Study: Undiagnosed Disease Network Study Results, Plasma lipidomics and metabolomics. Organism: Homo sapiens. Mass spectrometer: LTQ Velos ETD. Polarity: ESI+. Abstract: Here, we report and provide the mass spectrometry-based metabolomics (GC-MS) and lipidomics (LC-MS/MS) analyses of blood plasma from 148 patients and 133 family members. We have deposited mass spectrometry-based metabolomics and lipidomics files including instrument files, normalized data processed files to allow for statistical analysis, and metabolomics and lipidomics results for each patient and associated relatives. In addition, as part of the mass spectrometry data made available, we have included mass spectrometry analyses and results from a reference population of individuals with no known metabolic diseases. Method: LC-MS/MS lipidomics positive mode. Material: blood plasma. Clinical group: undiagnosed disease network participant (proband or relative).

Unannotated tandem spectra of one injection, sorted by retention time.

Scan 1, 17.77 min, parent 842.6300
464.2411: 12 | 600.2847: 19 | 659.3665: 22 | 756.5161: 13 | 757.5387: 12 | 782.5253: 14
783.4232: 35 | 784.5182: 79 | 804.4724: 100 | 805.5176: 22

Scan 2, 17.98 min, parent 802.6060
146.9819: 43 | 184.0736: 48 | 444.2197: 21 | 445.2221: 14 | 502.3319: 7 | 597.4881: 17
619.4700: 100 | 682.4498: 8 | 683.4543: 7 | 743.4673: 13

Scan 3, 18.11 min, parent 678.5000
95.0853: 3 | 97.1009: 3 | 109.1011: 4 | 121.1008: 3 | 184.0735: 62 | 209.1903: 3
210.1946: 4 | 535.4741: 10 | 536.4777: 12 | 537.4790: 100

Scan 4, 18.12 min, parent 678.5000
535.4728: 12 | 536.5712: 20 | 537.4135: 100 | 661.4566: 1

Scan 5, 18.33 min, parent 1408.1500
685.5898: 3 | 686.6055: 4 | 703.6509: 100 | 704.5978: 100 | 705.5601: 20 | 717.6338: 3
718.5981: 3 | 886.6399: 54 | 887.6338: 76 | 888.6078: 17

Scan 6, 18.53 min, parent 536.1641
147.0658: 13 | 149.0450: 52 | 221.0847: 13 | 281.0515: 100 | 299.0621: 75 | 326.9663: 12
341.0182: 17 | 344.9769: 17 | 359.0290: 11 | 415.0372: 54

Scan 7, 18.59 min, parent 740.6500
184.0146: 100 | 185.0464: 24 | 186.0150: 9 | 480.4311: 2 | 520.5241: 2 | 555.5278: 2
681.4906: 2 | 710.7419: 21 | 711.5468: 2 | 722.7380: 15

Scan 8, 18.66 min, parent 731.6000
124.9998: 3 | 184.0735: 100 | 185.0771: 25 | 186.0778: 10

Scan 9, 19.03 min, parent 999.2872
355.1244: 53 | 356.0435: 31 | 428.9789: 62 | 429.9754: 36 | 431.0737: 43 | 502.9946: 26
504.0138: 33 | 504.9395: 32 | 964.4398: 32 | 965.1388: 100

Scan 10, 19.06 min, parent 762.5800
125.0000: 5 | 127.0040: 2 | 184.0737: 100 | 185.0772: 43 | 186.0780: 47 | 187.0815: 12
188.0820: 2

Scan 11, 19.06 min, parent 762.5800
184.0441: 100 | 185.0410: 51 | 186.0311: 48 | 187.0208: 11 | 188.1309: 2 | 498.5214: 1
499.2895: 2

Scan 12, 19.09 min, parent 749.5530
359.2582: 10 | 360.2281: 31 | 361.1164: 8 | 388.1984: 5 | 390.3294: 79 | 391.2746: 100
502.3021: 6 | 510.3673: 5 | 608.4951: 10 | 731.5366: 13

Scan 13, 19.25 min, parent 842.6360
146.9818: 22 | 160.9615: 4 | 184.0735: 100 | 226.7949: 4 | 436.1948: 4 | 637.5138: 7
659.5010: 48 | 661.5286: 5 | 712.7441: 4 | 783.4900: 6

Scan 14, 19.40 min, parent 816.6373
184.0199: 100 | 504.3987: 1 | 505.3559: 2 | 506.4568: 3 | 550.3008: 16 | 631.7382: 2
675.1727: 4 | 757.5219: 4 | 758.5975: 11

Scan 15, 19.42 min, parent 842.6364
146.9822: 27 | 184.0735: 100 | 298.3561: 7 | 579.7264: 7 | 637.5245: 15 | 659.5011: 76
782.1279: 8 | 783.4903: 15 | 802.9406: 7 | 838.2870: 7

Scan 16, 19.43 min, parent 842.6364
184.1158: 3 | 503.3590: 2 | 524.4175: 2 | 659.5595: 17 | 775.6611: 3 | 782.2214: 3
783.5153: 100 | 784.6827: 90 | 800.5900: 1 | 813.7384: 4

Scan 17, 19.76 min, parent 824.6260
124.9999: 5 | 184.0736: 100 | 185.0772: 15 | 186.0784: 7 | 198.0893: 10 | 250.8436: 4
270.0196: 4 | 465.5381: 5 | 662.9641: 5 | 676.1552: 4

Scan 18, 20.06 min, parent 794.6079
184.0039: 100 | 184.8814: 3 | 508.4358: 1 | 611.5244: 20 | 735.4702: 82 | 736.4528: 3

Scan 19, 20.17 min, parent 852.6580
488.4501: 11 | 669.5886: 9 | 703.4528: 5 | 711.3458: 13 | 792.5363: 6 | 794.2675: 100
794.8859: 8 | 797.3425: 6 | 818.5427: 7 | 834.5295: 13

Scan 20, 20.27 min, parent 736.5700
125.0000: 4 | 184.0737: 100 | 185.0772: 25 | 186.0780: 10

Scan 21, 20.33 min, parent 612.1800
149.0449: 23 | 221.0846: 38 | 223.0809: 14 | 281.0516: 18 | 285.0099: 22 | 287.0070: 15
355.0704: 65 | 356.0708: 46 | 357.0678: 100 | 402.9822: 17

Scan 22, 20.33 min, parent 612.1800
221.0832: 4 | 281.0765: 4 | 282.0835: 3 | 283.0955: 4 | 355.0914: 64 | 356.1089: 36
357.0914: 100 | 371.1688: 3 | 373.1271: 6 | 579.2004: 8

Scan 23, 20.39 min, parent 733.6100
104.1065: 1 | 124.9995: 2 | 184.0734: 100 | 185.0770: 26 | 186.0776: 11

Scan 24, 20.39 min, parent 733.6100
183.9901: 100 | 184.9834: 27 | 186.0626: 10 | 715.5074: 21

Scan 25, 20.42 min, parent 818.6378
183.9871: 47 | 508.0086: 2 | 524.2545: 2 | 534.4058: 2 | 578.5233: 2 | 654.5157: 1
690.3199: 2 | 759.3745: 16 | 760.5052: 100 | 761.1762: 1

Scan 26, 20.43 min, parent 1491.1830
713.6079: 3 | 731.4882: 58 | 745.5901: 3 | 760.4833: 90 | 774.5488: 10 | 863.5992: 2
884.4216: 2 | 914.5610: 2 | 943.5323: 100 | 1431.8535: 1

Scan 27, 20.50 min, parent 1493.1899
731.4587: 35 | 732.5184: 53 | 733.6154: 22 | 760.5291: 54 | 761.5132: 83 | 762.5145: 39
775.5792: 10 | 943.4930: 40 | 944.5656: 100 | 945.5946: 71

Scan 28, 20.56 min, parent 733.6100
184.0065: 100 | 185.0180: 28 | 186.1199: 12 | 715.5689: 20

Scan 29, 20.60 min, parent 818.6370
184.0695: 17 | 370.3013: 2 | 504.4048: 2 | 632.5135: 1 | 633.5514: 42 | 676.5067: 2
677.4708: 3 | 759.6936: 5 | 760.5365: 100 | 761.6707: 3

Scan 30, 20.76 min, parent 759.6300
184.0056: 100 | 185.0976: 17 | 186.1676: 10 | 741.6017: 16
